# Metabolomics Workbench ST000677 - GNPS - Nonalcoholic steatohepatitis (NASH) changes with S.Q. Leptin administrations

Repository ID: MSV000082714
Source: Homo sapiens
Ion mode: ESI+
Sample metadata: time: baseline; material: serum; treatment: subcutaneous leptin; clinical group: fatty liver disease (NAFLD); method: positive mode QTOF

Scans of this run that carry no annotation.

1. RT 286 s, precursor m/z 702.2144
(207.0330, 3)|(221.0847, 1)|(223.0640, 9)|(267.0012, 8)|(281.0517, 14)|(297.0827, 8)|(315.0883, 1)|(315.1021, 2)|(341.0172, 19)|(355.0694, 49)|(369.9343, 1)|(371.1034, 51)|(415.0406, 1)|(429.0904, 36)|(445.1207, 38)|(463.1382, 1)|(503.1092, 3)|(509.1906, 1)|(519.1365, 2)|(643.2852, 6)|(644.2996, 21)|(651.1335, 1)|(667.1795, 13)|(685.1926, 3)|(702.2161, 100)

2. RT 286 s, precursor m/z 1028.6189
(391.2868, 2)|(509.1900, 4)|(565.2501, 7)|(621.3124, 100)|(638.3380, 40)|(1028.6116, 18)

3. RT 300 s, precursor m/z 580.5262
(235.2095, 2)|(301.1405, 100)|(302.1443, 91)|(413.3099, 4)|(429.3207, 2)|(433.3975, 7)|(447.4283, 3)|(527.4850, 27)|(544.4700, 3)|(545.4926, 72)|(562.4984, 4)|(563.3832, 3)|(563.4904, 16)|(563.5190, 7)|(580.5333, 68)

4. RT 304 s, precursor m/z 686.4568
(149.0222, 27)|(167.0336, 7)|(205.0857, 7)|(261.1504, 3)|(279.1599, 34)|(391.2834, 100)|(408.3086, 3)|(645.2974, 7)|(686.4628, 19)

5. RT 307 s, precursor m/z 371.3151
(59.0628, 62)|(88.1145, 4)|(101.0555, 10)|(101.0677, 7)|(111.0376, 5)|(111.0464, 7)|(129.0553, 57)|(129.0665, 7)|(147.0637, 13)|(166.9546, 6)|(179.1040, 6)|(241.1711, 3)|(259.1865, 23)|(268.9779, 100)|(336.3260, 8)|(353.3371, 16)|(354.3536, 25)

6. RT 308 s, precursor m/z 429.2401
(59.0594, 2)|(88.1135, 1)|(109.1082, 1)|(163.1053, 1)|(165.0900, 17)|(177.0904, 1)|(205.1131, 1)|(205.1236, 3)|(393.3460, 1)|(412.3801, 3)|(412.3975, 3)|(429.2385, 100)

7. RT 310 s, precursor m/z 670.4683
(119.0858, 19)|(133.0988, 3)|(135.0778, 2)|(189.1670, 4)|(239.2321, 19)|(373.3417, 3)|(385.2942, 43)|(397.2531, 3)|(481.3679, 2)|(501.3611, 25)|(519.3671, 70)|(533.3324, 2)|(533.4791, 2)|(533.4996, 9)|(611.4029, 5)|(635.5336, 4)|(653.4475, 100)|(653.4737, 43)|(653.5197, 11)

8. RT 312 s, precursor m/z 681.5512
(280.2630, 1)|(468.4704, 1)|(468.4889, 1)|(474.4781, 1)|(492.4827, 1)|(498.4875, 12)|(509.1769, 2)|(509.2162, 1)|(565.2325, 2)|(621.3097, 13)|(621.3538, 1)|(622.4772, 28)|(664.4246, 1)|(664.4647, 1)|(679.3749, 1)|(681.5521, 100)

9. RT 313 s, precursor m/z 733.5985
(184.0726, 23)|(675.5455, 100)|(733.5952, 24)

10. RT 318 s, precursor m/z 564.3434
(163.1086, 1)|(203.1391, 1)|(217.1577, 2)|(219.1754, 41)|(260.1652, 16)|(346.1766, 36)|(397.3867, 1)|(529.8873, 2)|(547.3257, 2)|(547.3620, 1)|(547.4163, 2)|(562.5574, 2)|(564.3473, 100)

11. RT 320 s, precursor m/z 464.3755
(71.0873, 3)|(74.0978, 40)|(149.0243, 4)|(149.0370, 2)|(223.0605, 8)|(339.3436, 1)|(341.0214, 4)|(343.0144, 4)|(429.0859, 1)|(446.3670, 3)|(447.3474, 25)|(464.3723, 100)

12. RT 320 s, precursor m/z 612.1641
(207.0310, 9)|(223.0608, 25)|(265.0179, 3)|(265.0320, 2)|(267.0002, 5)|(281.0497, 72)|(297.0851, 44)|(299.0662, 10)|(355.0728, 71)|(371.1015, 3)|(373.0703, 2)|(373.0837, 5)|(595.1417, 26)|(612.1609, 100)

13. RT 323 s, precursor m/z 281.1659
(121.0288, 2)|(122.0319, 4)|(123.0313, 3)|(149.0217, 56)|(150.0261, 83)|(151.0276, 100)|(205.0861, 7)|(206.0866, 9)|(207.0921, 21)|(281.1654, 28)

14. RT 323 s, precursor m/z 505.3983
(59.0623, 29)|(149.0230, 1)|(357.2839, 4)|(427.3854, 6)|(445.3620, 15)|(487.4069, 7)|(488.3188, 4)|(505.3958, 100)

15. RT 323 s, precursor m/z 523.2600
(59.0605, 2)|(79.0521, 2)|(107.0464, 7)|(131.0834, 4)|(147.0764, 4)|(159.0179, 11)|(159.0774, 41)|(185.0768, 3)|(215.0851, 18)|(253.1167, 7)|(441.2967, 7)|(523.2553, 100)

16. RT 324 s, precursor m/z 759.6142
(184.0729, 22)|(701.5583, 100)

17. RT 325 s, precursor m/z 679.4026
(59.0621, 32)|(184.0723, 100)|(185.0780, 18)|(621.3474, 33)|(677.3805, 4)

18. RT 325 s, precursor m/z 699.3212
(119.0867, 15)|(120.0888, 5)|(184.0685, 4)|(494.4927, 7)|(515.4690, 6)|(516.4885, 43)|(520.3574, 6)|(579.5435, 4)|(639.1503, 12)|(639.4501, 4)|(640.4703, 100)|(653.4346, 4)|(654.4443, 72)|(697.5144, 3)

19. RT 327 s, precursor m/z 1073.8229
(453.3228, 3)|(453.3465, 4)|(540.4626, 5)|(643.3501, 3)|(664.4427, 3)|(664.4647, 9)|(665.4723, 5)|(697.5219, 4)|(723.5447, 100)|(724.5652, 6)|(883.4813, 2)|(1012.9130, 3)|(1013.5265, 4)|(1043.9396, 4)|(1064.9186, 2)|(1073.8250, 72)

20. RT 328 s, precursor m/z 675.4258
(184.0728, 50)|(657.5370, 2)|(675.4241, 100)

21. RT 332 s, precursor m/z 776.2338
(147.0641, 1)|(184.0727, 1)|(207.0316, 1)|(221.0847, 1)|(223.0623, 5)|(266.9977, 4)|(281.0501, 14)|(297.0815, 5)|(341.0182, 11)|(355.0697, 31)|(371.1015, 36)|(389.1100, 3)|(415.0380, 2)|(429.0894, 17)|(445.1196, 22)|(503.1053, 14)|(519.1408, 5)|(741.1910, 17)|(776.2342, 100)

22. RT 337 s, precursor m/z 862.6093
(184.0741, 7)|(775.5712, 4)|(802.5392, 2)|(804.5549, 100)|(845.4734, 2)|(862.6031, 31)

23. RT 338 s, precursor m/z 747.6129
(184.0732, 57)|(219.1749, 5)|(220.1785, 2)|(689.5598, 100)

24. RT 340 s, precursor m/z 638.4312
(88.1127, 12)|(335.1779, 4)|(453.1166, 3)|(509.1866, 18)|(565.2499, 15)|(621.3142, 100)|(638.4286, 82)

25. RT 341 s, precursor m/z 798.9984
(149.0199, 4)|(184.0724, 100)|(185.0747, 4)|(391.2845, 38)|(682.4769, 5)|(730.5249, 8)|(730.5565, 11)|(739.4683, 11)|(739.5058, 8)|(763.5542, 11)|(798.9929, 6)

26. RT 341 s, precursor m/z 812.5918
(184.0727, 13)|(752.5184, 2)|(754.5408, 100)|(812.5943, 37)

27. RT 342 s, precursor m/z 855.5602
(184.0739, 3)|(577.5182, 18)|(578.5234, 100)|(754.5411, 5)|(838.5533, 21)

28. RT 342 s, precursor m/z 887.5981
(103.0328, 1)|(103.0842, 4)|(104.0716, 3)|(619.4852, 1)|(627.5333, 11)|(723.5513, 1)|(743.4567, 1)|(752.4988, 1)|(753.5050, 1)|(753.5355, 1)|(776.5160, 1)|(776.5455, 1)|(802.5267, 1)|(802.5569, 1)|(828.5076, 1)|(846.4642, 2)|(846.4818, 1)|(869.6495, 2)|(887.5890, 100)

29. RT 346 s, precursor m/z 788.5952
(184.0728, 11)|(730.5402, 100)|(788.5953, 34)

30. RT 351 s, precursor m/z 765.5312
(184.0708, 44)|(185.0764, 6)|(579.5377, 4)|(580.5406, 31)|(624.5104, 5)|(666.4912, 6)|(703.5718, 4)|(706.4354, 3)|(706.4684, 4)|(707.5515, 4)|(707.5920, 9)|(719.4708, 7)|(725.5302, 2)|(725.5629, 15)|(726.5525, 9)|(726.5899, 2)|(727.5728, 8)|(731.5343, 4)|(734.5455, 3)|(752.5139, 6)|(752.5403, 10)|(756.5560, 100)|(757.5590, 88)|(758.5579, 2)|(758.5850, 4)
